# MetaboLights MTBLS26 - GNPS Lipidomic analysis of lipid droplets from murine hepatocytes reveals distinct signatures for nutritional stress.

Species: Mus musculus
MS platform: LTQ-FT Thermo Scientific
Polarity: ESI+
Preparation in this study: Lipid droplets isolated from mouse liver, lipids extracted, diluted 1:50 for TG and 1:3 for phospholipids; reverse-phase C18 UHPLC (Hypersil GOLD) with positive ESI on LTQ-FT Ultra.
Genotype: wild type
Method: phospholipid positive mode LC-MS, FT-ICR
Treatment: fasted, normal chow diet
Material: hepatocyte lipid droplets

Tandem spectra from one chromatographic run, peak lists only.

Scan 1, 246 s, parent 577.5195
(135.116 | 10), (149.023 | 11), (239.099 | 31), (247.112 | 31), (265.159 | 100), (313.294 | 34), (321.341 | 17), (503.431 | 16),
(519.215 | 37), (532.120 | 12)

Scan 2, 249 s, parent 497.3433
(183.977 | 33), (185.004 | 10), (479.298 | 100)

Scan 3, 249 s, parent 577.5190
(135.096 | 12), (149.114 | 12), (239.136 | 29), (247.280 | 20), (265.195 | 100), (313.164 | 28), (321.321 | 14), (503.595 | 12),
(519.283 | 43), (532.113 | 15)

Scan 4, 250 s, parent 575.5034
(135.051 | 23), (149.147 | 25), (163.160 | 23), (237.260 | 26), (245.210 | 30), (263.211 | 72), (265.301 | 24), (313.299 | 79),
(319.193 | 100), (339.311 | 23)

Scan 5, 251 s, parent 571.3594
(183.984 | 34), (185.012 | 7), (553.271 | 100), (554.251 | 31)

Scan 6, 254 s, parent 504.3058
(443.222 | 100), (445.218 | 55), (461.244 | 97), (486.179 | 19)

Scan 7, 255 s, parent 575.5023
(149.125 | 28), (237.248 | 40), (245.117 | 41), (263.182 | 69), (265.253 | 29), (313.176 | 90), (319.193 | 100), (339.241 | 28),
(501.492 | 34), (557.365 | 32)

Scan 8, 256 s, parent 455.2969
(313.240 | 10), (314.220 | 48), (315.269 | 7), (394.146 | 4), (396.862 | 11), (437.155 | 100)

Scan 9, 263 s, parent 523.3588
(183.985 | 48), (184.974 | 11), (505.314 | 100)

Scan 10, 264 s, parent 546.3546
(184.000 | 14), (486.245 | 4), (487.238 | 100), (528.305 | 33)

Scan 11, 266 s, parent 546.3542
(183.995 | 10), (487.223 | 100), (528.280 | 22)

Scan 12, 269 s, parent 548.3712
(183.970 | 34), (489.223 | 12), (530.369 | 100)

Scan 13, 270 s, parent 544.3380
(183.996 | 20), (485.201 | 100), (526.313 | 38)

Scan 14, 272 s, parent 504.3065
(443.208 | 100), (445.204 | 19), (461.213 | 100), (486.212 | 22)

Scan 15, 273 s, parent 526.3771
(167.879 | 4), (183.978 | 15), (184.974 | 5), (185.973 | 4), (465.231 | 100), (508.322 | 67)

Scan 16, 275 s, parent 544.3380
(183.993 | 18), (485.229 | 100), (526.309 | 36)

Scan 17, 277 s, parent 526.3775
(167.871 | 4), (183.981 | 19), (184.994 | 9), (186.019 | 6), (465.207 | 100), (508.313 | 96)

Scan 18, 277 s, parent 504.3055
(443.241 | 100), (445.220 | 9), (461.245 | 90), (486.168 | 20)

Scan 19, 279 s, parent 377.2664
(133.058 | 20), (177.029 | 16), (195.117 | 100), (227.039 | 13), (303.243 | 11), (317.299 | 10), (331.150 | 11), (333.292 | 15),
(335.377 | 12), (359.282 | 94)

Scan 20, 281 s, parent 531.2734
(132.985 | 47), (220.121 | 10), (235.072 | 100), (237.137 | 13), (242.997 | 31), (261.036 | 13), (279.010 | 15), (307.023 | 56),
(397.048 | 32), (411.115 | 75)

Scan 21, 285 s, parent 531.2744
(132.943 | 47), (220.089 | 8), (235.090 | 100), (237.200 | 13), (242.997 | 31), (261.098 | 15), (279.053 | 14), (307.040 | 59),
(397.077 | 34), (411.071 | 84)

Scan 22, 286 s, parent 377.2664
(89.084 | 17), (133.065 | 14), (177.185 | 6), (195.112 | 100), (297.041 | 6), (303.268 | 7), (317.336 | 8), (333.236 | 23),
(335.147 | 7), (359.238 | 59)

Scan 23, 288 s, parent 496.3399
(183.978 | 27), (341.255 | 14), (478.302 | 100)

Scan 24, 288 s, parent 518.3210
(443.202 | 71), (457.267 | 5), (459.233 | 100), (461.221 | 35), (475.294 | 5), (500.175 | 6)

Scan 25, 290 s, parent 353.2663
(109.064 | 11), (150.950 | 16), (183.139 | 11), (243.219 | 13), (261.243 | 23), (279.302 | 70), (293.183 | 32), (311.272 | 28),
(325.250 | 11), (335.178 | 100)

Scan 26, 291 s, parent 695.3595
(184.168 | 21), (283.271 | 35), (325.257 | 17), (395.423 | 42), (397.347 | 38), (421.354 | 44), (423.311 | 28), (575.412 | 34),
(659.487 | 13), (677.485 | 100)

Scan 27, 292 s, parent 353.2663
(94.894 | 24), (109.114 | 31), (261.230 | 45), (279.285 | 100), (293.268 | 25), (294.167 | 19), (297.305 | 29), (311.201 | 50),
(334.323 | 33), (335.292 | 100)

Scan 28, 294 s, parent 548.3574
(183.993 | 9), (443.230 | 4), (461.345 | 4), (488.283 | 21), (489.256 | 100), (530.284 | 30)

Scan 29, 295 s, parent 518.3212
(443.285 | 17), (457.363 | 7), (459.222 | 100), (461.220 | 18), (475.332 | 8)

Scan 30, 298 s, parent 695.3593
(184.109 | 43), (283.194 | 79), (367.297 | 38), (395.413 | 51), (421.223 | 100), (575.559 | 89), (576.728 | 38), (627.275 | 44),
(677.246 | 65), (677.896 | 67)
